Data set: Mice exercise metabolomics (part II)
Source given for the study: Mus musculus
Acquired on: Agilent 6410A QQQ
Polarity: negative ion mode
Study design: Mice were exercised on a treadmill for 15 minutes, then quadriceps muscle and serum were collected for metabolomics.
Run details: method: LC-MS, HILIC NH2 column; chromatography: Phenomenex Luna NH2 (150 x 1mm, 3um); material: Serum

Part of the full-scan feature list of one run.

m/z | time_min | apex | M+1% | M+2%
136.943 | 16.41 | 4.3e3 | - | -
346.063 | 16.44 | 4.2e4 | 13 | -
361.081 | 16.44 | 3.5e4 | - | -
384.017 | 16.44 | 6.7e3 | 16 | -
399.036 | 16.44 | 6.0e3 | - | -
360.080 | 16.44 | 4.1e3 | - | -
323.036 | 16.46 | 5.4e4 | 11 | 2
360.991 | 16.46 | 9.5e3 | 15 | 12
121.036 | 16.49 | 5.8e4 | 9 | -
165.027 | 16.51 | 7.2e4 | 10 | 2
77.046 | 16.51 | 4.1e3 | 9 | -
306.081 | 16.66 | 6.6e3 | - | -
272.875 | 16.69 | 8.0e3 | - | -
154.951 | 16.69 | 7.2e3 | - | -
291.085 | 16.71 | 5.3e3 | - | -
207.073 | 16.74 | 7.1e3 | - | -
312.890 | 16.74 | 5.2e3 | 16 | -
252.926 | 16.81 | 5.5e3 | 12 | -
234.916 | 16.86 | 1.1e4 | - | -
78.962 | 16.89 | 7.5e3 | - | -
312.884 | 16.96 | 4.1e3 | - | -
352.862 | 16.97 | 6.7e3 | - | -
198.921 | 16.97 | 5.1e3 | - | -
234.912 | 16.99 | 9.5e3 | 11 | -
372.842 | 16.99 | 4.1e3 | 9 | -
216.931 | 17.01 | 1.3e4 | - | -
296.874 | 17.01 | 4.6e3 | - | -
488.794 | 17.01 | 4.3e3 | - | -
174.949 | 17.04 | 5.7e4 | - | -
314.897 | 17.11 | 1.1e4 | - | -
428.857 | 17.16 | 1.3e4 | - | -
450.839 | 17.16 | 5.9e3 | - | -
564.790 | 17.19 | 1.0e4 | - | -
504.769 | 17.19 | 5.7e3 | - | -
254.916 | 17.21 | 1.1e4 | - | -
236.905 | 17.22 | 1.4e4 | - | -
176.939 | 17.24 | 3.7e4 | - | -
452.808 | 17.24 | 4.4e3 | - | -
194.948 | 17.26 | 4.4e4 | - | -
232.904 | 17.26 | 4.0e4 | - | -
